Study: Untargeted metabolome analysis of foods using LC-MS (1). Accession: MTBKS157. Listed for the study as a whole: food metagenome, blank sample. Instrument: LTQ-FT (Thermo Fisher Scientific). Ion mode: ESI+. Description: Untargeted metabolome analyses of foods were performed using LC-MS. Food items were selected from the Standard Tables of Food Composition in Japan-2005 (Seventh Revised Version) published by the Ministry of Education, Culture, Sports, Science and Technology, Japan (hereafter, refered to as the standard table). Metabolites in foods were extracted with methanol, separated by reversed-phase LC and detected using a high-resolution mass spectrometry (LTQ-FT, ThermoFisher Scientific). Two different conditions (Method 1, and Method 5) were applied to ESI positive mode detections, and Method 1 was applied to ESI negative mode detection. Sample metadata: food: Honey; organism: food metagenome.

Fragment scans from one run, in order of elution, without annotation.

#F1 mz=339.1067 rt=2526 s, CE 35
147.021/999 | 215.122/53 | 237.982/23 | 267.764/32 | 302.957/26 | 304.100/27 | 321.061/127 | 330.281/47

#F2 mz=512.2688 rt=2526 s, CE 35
147.014/64 | 198.250/54 | 257.290/56 | 265.002/124 | 306.247/123 | 332.100/159 | 338.051/63 | 347.259/89 | 359.039/88 | 373.102/174 | 376.238/115 | 421.751/134 | 430.222/97 | 458.226/68 | 458.849/72 | 466.003/275 | 468.404/116 | 476.240/116 | 482.537/161 | 493.196/65 | 494.326/999 | 494.994/510

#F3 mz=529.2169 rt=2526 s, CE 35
188.042/20 | 349.334/25 | 367.171/125 | 409.234/28 | 456.399/35 | 485.396/199 | 493.238/90 | 511.376/167 | 512.385/999 | 519.694/27

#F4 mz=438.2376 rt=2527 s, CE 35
146.906/103 | 204.056/999 | 205.126/163 | 218.156/92 | 274.233/41 | 275.220/112 | 276.194/34 | 292.249/636 | 293.259/290 | 317.380/36 | 318.308/29 | 420.316/110 | 421.250/349 | 422.279/123 | 423.717/21

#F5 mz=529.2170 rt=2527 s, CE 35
349.322/24 | 350.222/25 | 367.181/233 | 379.363/21 | 409.122/41 | 439.524/26 | 456.346/56 | 485.412/311 | 493.176/59 | 494.212/38 | 511.209/214 | 512.303/999

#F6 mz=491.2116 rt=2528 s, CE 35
189.025/36 | 248.134/37 | 284.106/42 | 293.074/58 | 311.071/176 | 328.987/347 | 345.419/41 | 357.276/25 | 365.339/26 | 375.045/30 | 409.710/84 | 429.329/59 | 437.145/103 | 445.453/60 | 446.244/36 | 447.265/64 | 450.755/26 | 454.981/179 | 456.023/46 | 472.472/172 | 473.267/999 | 474.281/94

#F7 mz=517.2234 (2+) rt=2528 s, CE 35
355.237/999 | 356.422/37 | 365.251/181 | 498.860/52

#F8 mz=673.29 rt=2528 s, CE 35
212.877/93 | 427.019/57 | 441.339/129 | 474.386/41 | 510.829/73 | 517.652/103 | 541.267/57 | 560.980/82 | 568.257/82 | 569.236/121 | 579.226/179 | 580.597/123 | 582.354/119 | 584.340/38 | 609.464/145 | 614.925/225 | 628.431/48 | 629.538/64 | 634.402/100 | 637.147/143 | 640.428/52 | 655.298/999

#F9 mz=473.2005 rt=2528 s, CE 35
167.097/74 | 185.036/50 | 216.926/37 | 252.129/62 | 293.081/268 | 311.117/788 | 329.032/62 | 375.446/42 | 383.243/112 | 391.417/61 | 401.431/35 | 411.933/39 | 413.422/73 | 419.174/103 | 425.447/77 | 428.220/73 | 429.399/96 | 431.733/50 | 437.154/380 | 454.460/186 | 455.289/999 | 456.181/104

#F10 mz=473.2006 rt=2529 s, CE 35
253.001/34 | 293.171/316 | 311.064/452 | 329.177/122 | 366.348/35 | 381.711/41 | 383.136/44 | 401.707/31 | 405.189/56 | 410.159/57 | 411.410/64 | 413.328/98 | 415.498/70 | 419.386/87 | 427.336/53 | 428.353/147 | 429.427/144 | 437.055/308 | 454.449/183 | 455.285/999 | 456.097/38 | 463.843/48

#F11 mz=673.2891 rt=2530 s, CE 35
271.852/361 | 316.960/98 | 325.220/189 | 432.146/138 | 468.278/189 | 472.558/203 | 511.185/243 | 544.012/127 | 547.206/297 | 564.795/100 | 582.915/236 | 601.482/169 | 612.253/213 | 626.790/102 | 629.546/219 | 630.650/129 | 637.254/394 | 646.082/455 | 655.305/999 | 656.182/107 | 659.145/603 | 664.290/109

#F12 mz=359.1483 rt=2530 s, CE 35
136.030/39 | 172.109/41 | 175.200/53 | 178.157/49 | 196.972/177 | 226.979/49 | 240.127/42 | 242.129/52 | 246.204/45 | 257.309/109 | 299.219/95 | 313.317/165 | 314.851/182 | 322.968/208 | 324.124/60 | 328.156/44 | 329.014/49 | 331.174/65 | 340.335/246 | 341.207/999 | 342.243/55 | 350.024/88

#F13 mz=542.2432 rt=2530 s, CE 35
243.874/79 | 337.122/56 | 364.211/97 | 382.008/278 | 416.444/39 | 418.810/43 | 436.250/44 | 454.418/138 | 463.244/43 | 467.450/50 | 473.433/43 | 483.487/125 | 484.364/54 | 490.791/94 | 491.434/89 | 500.326/68 | 508.380/162 | 509.316/48 | 512.030/36 | 516.126/67 | 526.307/999 | 527.219/40

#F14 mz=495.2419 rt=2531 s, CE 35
158.938/107 | 231.103/380 | 297.219/286 | 314.183/161 | 315.159/356 | 325.106/100 | 330.400/195 | 333.180/803 | 337.380/120 | 351.094/182 | 363.225/96 | 374.110/150 | 377.204/470 | 409.472/135 | 435.184/372 | 451.389/104 | 452.331/167 | 459.156/96 | 460.537/99 | 473.867/114 | 477.275/999 | 485.958/218

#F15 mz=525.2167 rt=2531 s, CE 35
318.169/146 | 325.311/84 | 346.163/118 | 347.387/176 | 349.878/65 | 355.348/243 | 365.287/119 | 374.399/97 | 385.148/101 | 400.320/88 | 403.130/107 | 454.881/88 | 468.179/97 | 472.702/255 | 473.324/244 | 486.245/83 | 490.969/999 | 498.600/169 | 503.612/218 | 507.737/67 | 508.407/457 | 516.947/103

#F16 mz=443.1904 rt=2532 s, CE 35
153.987/76 | 206.061/90 | 233.105/432 | 245.014/178 | 263.153/999 | 273.310/109 | 281.072/583 | 289.198/81 | 328.075/219 | 337.015/119 | 340.187/85 | 352.296/76 | 370.248/101 | 379.173/81 | 383.161/112 | 397.229/456 | 400.319/133 | 415.137/157 | 424.129/262 | 424.734/765 | 425.384/651 | 433.806/113

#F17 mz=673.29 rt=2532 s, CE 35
305.052/54 | 332.846/32 | 380.399/42 | 425.047/109 | 472.389/33 | 490.358/45 | 494.183/47 | 495.235/50 | 501.517/55 | 511.471/138 | 547.220/143 | 557.952/68 | 583.701/164 | 596.280/70 | 603.998/92 | 607.041/108 | 612.439/34 | 628.986/38 | 637.222/106 | 655.263/999 | 656.776/41 | 664.236/268

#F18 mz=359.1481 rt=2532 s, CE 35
176.150/28 | 183.930/28 | 187.160/35 | 196.897/47 | 204.892/55 | 224.920/36 | 228.126/20 | 247.282/22 | 268.981/66 | 270.304/31 | 286.185/37 | 292.858/21 | 299.090/105 | 313.225/77 | 314.368/71 | 317.662/28 | 323.075/67 | 329.154/62 | 341.102/999 | 342.242/85 | 350.227/37 | 350.862/54

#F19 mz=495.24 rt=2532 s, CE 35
232.850/146 | 270.855/143 | 297.128/168 | 306.016/114 | 315.176/197 | 331.127/228 | 333.299/266 | 346.320/107 | 364.139/123 | 369.297/179 | 397.069/107 | 404.738/239 | 407.480/147 | 414.137/129 | 435.461/131 | 436.360/139 | 449.079/224 | 450.405/167 | 459.243/187 | 477.255/999 | 478.270/157 | 479.420/181

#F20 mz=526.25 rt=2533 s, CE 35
153.164/89 | 231.142/77 | 322.257/80 | 336.208/64 | 346.734/104 | 364.356/139 | 374.260/135 | 397.482/104 | 403.262/180 | 408.265/97 | 436.965/152 | 451.466/84 | 452.133/140 | 455.087/408 | 460.436/107 | 473.003/253 | 478.427/117 | 482.519/337 | 489.814/147 | 490.661/446 | 491.320/751 | 508.377/999

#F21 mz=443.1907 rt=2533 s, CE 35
233.120/222 | 244.995/118 | 262.941/999 | 280.759/293 | 311.292/34 | 320.826/44 | 323.307/30 | 328.158/50 | 339.297/36 | 352.990/34 | 365.199/57 | 369.408/24 | 370.129/55 | 379.111/67 | 395.021/44 | 397.142/51 | 406.177/90 | 407.284/129 | 414.338/42 | 424.347/353 | 425.317/939 | 434.043/107

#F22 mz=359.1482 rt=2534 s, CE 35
163.036/31 | 165.117/21 | 184.989/28 | 197.073/118 | 201.972/35 | 259.186/27 | 268.762/79 | 270.841/47 | 273.739/22 | 299.298/98 | 309.106/27 | 310.101/37 | 313.095/79 | 315.165/21 | 323.257/72 | 329.070/59 | 336.670/29 | 340.364/204 | 341.200/999 | 342.333/81 | 349.938/40

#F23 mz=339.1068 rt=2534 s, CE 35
136.989/96 | 187.079/75 | 189.168/28 | 217.041/79 | 271.100/63 | 291.170/175 | 309.088/26 | 311.135/185 | 313.165/38 | 323.213/999 | 324.148/20

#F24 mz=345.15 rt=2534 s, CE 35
127.004/40 | 165.085/106 | 183.023/447 | 200.859/296 | 212.979/43 | 214.061/42 | 216.834/36 | 240.971/21 | 245.152/31 | 257.051/37 | 263.210/39 | 273.162/44 | 274.276/33 | 279.153/39 | 291.038/365 | 292.269/32 | 300.241/31 | 308.967/351 | 326.369/90 | 327.225/999 | 328.326/39

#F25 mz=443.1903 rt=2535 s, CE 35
233.084/209 | 237.127/36 | 262.899/999 | 280.799/130 | 319.394/48 | 353.240/102 | 355.137/46 | 363.049/24 | 384.157/28 | 397.382/95 | 402.371/29 | 407.326/31 | 414.387/32 | 424.414/91 | 425.105/477 | 425.967/28 | 433.986/55

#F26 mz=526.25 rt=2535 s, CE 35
203.244/43 | 236.195/39 | 309.218/81 | 332.726/41 | 334.032/89 | 365.118/76 | 367.015/39 | 410.377/45 | 445.377/100 | 455.144/82 | 464.069/106 | 467.380/39 | 468.335/86 | 473.165/235 | 482.485/67 | 484.431/55 | 489.250/51 | 491.059/999 | 492.444/37 | 508.318/584 | 509.235/47 | 516.994/203

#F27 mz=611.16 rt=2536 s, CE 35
228.992/22 | 287.148/93 | 303.159/999 | 412.937/27 | 431.468/41 | 447.288/22 | 449.039/85 | 459.230/27 | 464.975/239 | 493.080/31 | 520.542/23 | 549.569/28 | 551.270/57 | 574.366/63 | 580.222/20 | 592.392/236 | 593.214/76

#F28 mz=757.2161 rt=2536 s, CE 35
287.046/999 | 449.036/384 | 559.408/175 | 576.836/197 | 587.390/183 | 594.883/622 | 595.614/137 | 596.299/322 | 611.209/143 | 631.403/205 | 643.553/227 | 667.378/230 | 685.427/168 | 692.077/180 | 698.543/283 | 718.762/146 | 721.017/229 | 730.092/224 | 737.243/368 | 738.368/210 | 739.420/752 | 743.171/260

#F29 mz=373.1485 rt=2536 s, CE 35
114.879/37 | 124.946/60 | 135.015/98 | 142.861/39 | 153.013/39 | 160.943/581 | 163.013/756 | 178.867/54 | 193.152/54 | 195.103/536 | 211.053/229 | 220.981/999 | 243.178/42 | 274.147/44 | 283.202/235 | 313.315/102 | 337.150/77 | 341.213/793 | 354.229/172 | 355.243/409 | 356.307/41 | 363.674/68

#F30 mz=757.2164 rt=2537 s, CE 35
257.224/260 | 287.216/999 | 353.185/197 | 449.131/626 | 469.544/96 | 520.359/109 | 523.669/168 | 549.366/418 | 577.807/493 | 595.000/384 | 611.308/63 | 637.073/122 | 713.392/471 | 720.120/396 | 725.248/86 | 739.245/920

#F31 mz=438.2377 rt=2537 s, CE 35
147.052/106 | 172.050/28 | 204.075/999 | 218.163/74 | 221.170/38 | 235.232/24 | 274.256/79 | 275.317/141 | 292.209/829 | 317.292/24 | 318.187/59 | 392.027/37 | 419.374/21 | 420.350/290 | 421.334/334

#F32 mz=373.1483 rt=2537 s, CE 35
112.898/77 | 114.936/63 | 131.007/31 | 149.013/40 | 161.058/734 | 163.077/345 | 179.125/189 | 181.087/60 | 195.114/506 | 211.065/339 | 221.034/999 | 228.954/32 | 274.153/85 | 282.245/61 | 283.210/262 | 299.975/55 | 313.175/64 | 323.940/61 | 331.107/51 | 341.175/626 | 343.276/42 | 354.991/360

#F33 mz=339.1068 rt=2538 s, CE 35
137.017/83 | 187.193/60 | 189.068/23 | 217.152/66 | 263.221/33 | 271.276/48 | 291.233/192 | 295.097/23 | 309.248/22 | 311.193/160 | 313.258/44 | 323.236/999

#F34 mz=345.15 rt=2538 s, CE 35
135.938/50 | 145.030/34 | 147.072/22 | 155.096/29 | 164.995/97 | 182.975/457 | 200.854/269 | 208.870/24 | 214.166/46 | 223.068/24 | 273.283/24 | 278.267/97 | 279.186/83 | 290.995/206 | 299.111/33 | 300.305/36 | 304.082/25 | 308.973/137 | 327.138/999 | 328.397/91 | 336.661/25

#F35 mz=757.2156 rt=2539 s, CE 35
287.150/999 | 368.266/125 | 382.965/98 | 402.322/122 | 407.239/127 | 413.362/122 | 418.928/115 | 431.232/89 | 435.350/149 | 449.089/221 | 518.189/110 | 547.351/150 | 595.250/131 | 611.156/488 | 612.969/94 | 624.671/84 | 630.528/75 | 631.756/82 | 667.347/224 | 703.061/91 | 720.956/522 | 739.439/404

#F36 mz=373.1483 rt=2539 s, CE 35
114.995/55 | 120.986/51 | 152.895/60 | 154.003/63 | 160.998/708 | 162.980/893 | 179.026/169 | 181.036/47 | 195.065/561 | 211.077/200 | 220.954/999 | 283.027/330 | 309.121/84 | 313.338/142 | 323.137/52 | 327.389/50 | 329.099/48 | 341.123/884 | 354.991/163 | 355.710/56 | 356.348/58 | 363.887/57

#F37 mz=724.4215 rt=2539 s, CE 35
413.381/105 | 526.254/25 | 573.360/78 | 591.422/430 | 609.458/999 | 706.292/35

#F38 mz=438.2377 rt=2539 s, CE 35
147.015/169 | 198.241/28 | 204.119/999 | 218.143/117 | 221.022/29 | 274.233/113 | 275.219/139 | 276.193/23 | 292.244/919 | 317.242/29 | 318.263/60 | 348.225/32 | 392.136/25 | 393.807/23 | 420.255/326 | 421.309/457 | 422.359/29

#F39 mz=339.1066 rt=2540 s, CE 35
137.022/107 | 187.143/55 | 189.092/32 | 217.124/67 | 271.149/68 | 291.144/208 | 297.135/22 | 311.211/200 | 323.137/999

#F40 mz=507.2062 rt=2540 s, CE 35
201.010/22 | 266.109/27 | 290.876/45 | 309.187/602 | 327.091/102 | 345.083/553 | 402.313/25 | 428.341/22 | 434.148/36 | 453.180/83 | 471.347/263 | 472.262/36 | 488.552/106 | 489.262/999 | 490.365/27 | 497.812/54

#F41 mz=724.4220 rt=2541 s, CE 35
413.206/68 | 565.348/46 | 573.427/90 | 581.406/26 | 591.335/457 | 609.402/999 | 706.409/43

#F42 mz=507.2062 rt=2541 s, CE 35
184.222/50 | 260.052/85 | 262.919/88 | 279.949/39 | 309.318/215 | 310.353/555 | 328.230/94 | 345.233/257 | 346.187/225 | 388.136/131 | 392.876/101 | 416.984/77 | 418.405/43 | 437.047/75 | 453.289/129 | 454.529/199 | 471.421/267 | 472.424/229 | 477.444/159 | 483.090/81 | 489.276/714 | 490.347/999

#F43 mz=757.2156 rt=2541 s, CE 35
273.871/248 | 287.219/608 | 329.189/180 | 405.437/280 | 449.300/765 | 518.828/199 | 586.840/168 | 595.453/299 | 596.092/188 | 612.121/999 | 626.818/170 | 631.884/376 | 642.309/288 | 653.005/210 | 692.790/195 | 697.869/339 | 704.413/523 | 722.235/241 | 730.649/337 | 739.513/378 | 740.382/568 | 741.441/238

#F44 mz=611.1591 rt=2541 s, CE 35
285.132/52 | 302.938/486 | 304.149/999 | 374.709/44 | 402.238/55 | 432.334/43 | 448.779/90 | 450.248/142 | 465.243/219 | 466.266/217 | 485.271/123 | 505.372/30 | 520.595/40 | 567.550/54 | 576.461/240 | 577.288/44 | 593.092/188 | 594.246/411

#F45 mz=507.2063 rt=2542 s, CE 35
183.022/21 | 266.084/81 | 290.942/58 | 309.094/495 | 327.153/71 | 328.347/26 | 345.045/393 | 363.013/22 | 434.429/33 | 453.265/51 | 471.049/216 | 489.144/999

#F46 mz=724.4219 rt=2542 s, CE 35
298.213/26 | 413.352/142 | 496.373/20 | 573.311/29 | 581.230/25 | 591.272/300 | 609.323/999 | 706.356/31

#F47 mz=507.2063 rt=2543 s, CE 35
178.948/92 | 190.178/44 | 292.249/33 | 297.897/38 | 308.244/39 | 309.698/50 | 310.301/319 | 328.176/121 | 334.888/92 | 348.379/22 | 356.150/63 | 396.019/35 | 403.315/35 | 408.037/31 | 416.278/29 | 444.210/28 | 449.290/32 | 454.118/70 | 472.041/172 | 473.301/56 | 489.656/162 | 490.309/999

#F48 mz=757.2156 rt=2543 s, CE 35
281.183/204 | 287.166/865 | 288.115/335 | 342.246/122 | 403.339/205 | 429.320/589 | 450.077/184 | 489.287/373 | 542.239/180 | 578.473/132 | 594.980/359 | 596.003/568 | 596.638/114 | 612.583/234 | 629.644/171 | 637.556/360 | 668.642/156 | 669.559/209 | 721.618/413 | 727.357/130 | 740.401/816 | 747.785/999

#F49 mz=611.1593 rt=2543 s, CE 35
253.929/51 | 303.191/733 | 304.148/999 | 351.997/82 | 402.141/28 | 449.168/130 | 450.248/241 | 465.368/62 | 466.185/869 | 481.287/146 | 492.508/75 | 540.074/45 | 549.443/163 | 568.302/108 | 576.102/57 | 594.249/289

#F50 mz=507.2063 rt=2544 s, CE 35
164.875/33 | 201.063/50 | 248.274/31 | 263.012/39 | 291.049/125 | 309.202/717 | 327.167/83 | 344.314/33 | 345.188/581 | 356.102/24 | 362.835/23 | 416.511/35 | 434.344/28 | 453.146/97 | 461.468/20 | 471.270/312 | 472.350/27 | 489.226/999

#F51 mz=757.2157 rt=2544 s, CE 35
254.292/499 | 287.216/753 | 288.139/527 | 333.282/365 | 416.200/596 | 432.251/282 | 440.860/250 | 450.145/317 | 581.323/140 | 596.080/189 | 597.378/486 | 625.413/753 | 628.041/292 | 637.300/572 | 664.986/460 | 666.652/334 | 689.399/999 | 694.395/126 | 712.189/475 | 714.672/335 | 740.395/674

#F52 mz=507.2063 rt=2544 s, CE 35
183.069/30 | 243.196/26 | 260.162/35 | 309.338/74 | 310.213/203 | 327.084/44 | 328.349/25 | 329.185/26 | 345.190/114 | 346.109/215 | 419.028/33 | 426.699/32 | 435.269/25 | 453.245/50 | 454.357/91 | 455.305/32 | 471.374/127 | 472.348/175 | 473.159/41 | 489.268/358 | 490.229/999 | 491.371/45

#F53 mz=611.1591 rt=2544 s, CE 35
286.031/25 | 287.124/23 | 303.092/999 | 304.102/486 | 402.359/29 | 419.466/28 | 431.101/56 | 449.316/75 | 450.128/83 | 465.039/264 | 466.056/296 | 521.956/25 | 531.399/21 | 539.120/27 | 558.302/35 | 575.405/57 | 576.470/52 | 581.511/22 | 593.293/133 | 594.339/247 | 602.419/29

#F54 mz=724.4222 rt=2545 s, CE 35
298.112/27 | 413.202/95 | 414.334/23 | 573.321/48 | 574.330/30 | 591.340/264 | 592.351/148 | 609.386/999 | 610.453/371

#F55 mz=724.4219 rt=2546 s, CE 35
280.269/23 | 298.205/23 | 413.282/160 | 414.315/57 | 565.323/28 | 573.434/66 | 574.474/82 | 591.372/323 | 592.479/330 | 609.406/999 | 610.420/827 | 707.496/29

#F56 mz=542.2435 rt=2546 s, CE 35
280.325/97 | 363.093/61 | 381.222/210 | 388.135/96 | 391.671/63 | 411.038/46 | 435.461/102 | 447.722/66 | 464.942/84 | 469.348/39 | 480.458/55 | 481.241/37 | 490.218/46 | 493.844/58 | 504.889/74 | 507.367/122 | 508.150/133 | 513.371/43 | 516.284/45 | 524.275/162 | 525.314/999 | 534.318/132

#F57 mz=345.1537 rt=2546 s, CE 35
127.000/85 | 135.973/21 | 155.026/104 | 165.098/124 | 182.994/473 | 200.925/221 | 227.040/44 | 267.325/25 | 271.236/20 | 276.283/21 | 283.259/34 | 285.357/43 | 291.047/84 | 299.157/27 | 301.043/31 | 309.099/159 | 317.214/24 | 327.252/999 | 328.238/47 | 336.176/32

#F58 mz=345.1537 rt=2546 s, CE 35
144.086/52 | 158.060/26 | 237.018/23 | 238.102/33 | 240.008/40 | 267.209/28 | 274.124/21 | 283.243/38 | 285.117/444 | 301.158/63 | 303.227/71 | 311.192/70 | 329.127/999

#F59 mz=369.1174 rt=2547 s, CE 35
144.903/85 | 177.077/999 | 183.045/21 | 238.226/38 | 249.187/96 | 261.142/21 | 271.030/57 | 275.048/24 | 279.020/124 | 305.213/25 | 307.351/27 | 312.144/21 | 315.128/31 | 322.726/29 | 325.294/47 | 327.261/54 | 334.129/22 | 351.087/528 | 352.153/28

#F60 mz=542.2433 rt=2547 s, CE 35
277.026/84 | 331.225/37 | 338.081/40 | 345.117/75 | 372.304/46 | 398.255/115 | 410.332/32 | 416.325/95 | 428.323/139 | 434.379/121 | 454.962/36 | 461.388/30 | 471.115/266 | 488.577/123 | 489.228/52 | 498.162/34 | 499.133/34 | 505.929/89 | 506.994/999 | 524.310/623 | 525.218/512 | 533.720/45

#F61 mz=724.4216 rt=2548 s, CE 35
413.284/99 | 414.210/33 | 564.491/20 | 573.366/50 | 574.387/78 | 581.474/41 | 591.336/348 | 592.442/393 | 609.420/999 | 610.379/790 | 707.328/32

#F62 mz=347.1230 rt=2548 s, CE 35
144.028/86 | 182.033/22 | 185.079/55 | 188.049/26 | 210.213/28 | 225.156/24 | 230.230/44 | 239.133/39 | 254.109/20 | 256.099/42 | 257.227/22 | 267.159/62 | 270.077/21 | 272.767/25 | 274.085/29 | 283.197/29 | 285.225/483 | 301.301/166 | 303.208/93 | 311.152/98 | 329.170/999

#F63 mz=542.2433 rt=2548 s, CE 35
155.990/35 | 269.057/41 | 284.164/76 | 289.294/124 | 332.980/86 | 363.306/63 | 366.360/43 | 381.322/101 | 434.324/49 | 435.348/47 | 452.787/42 | 453.455/42 | 459.292/55 | 477.137/72 | 483.245/100 | 489.455/90 | 498.516/74 | 507.421/360 | 508.171/91 | 513.342/60 | 514.572/66 | 525.207/999
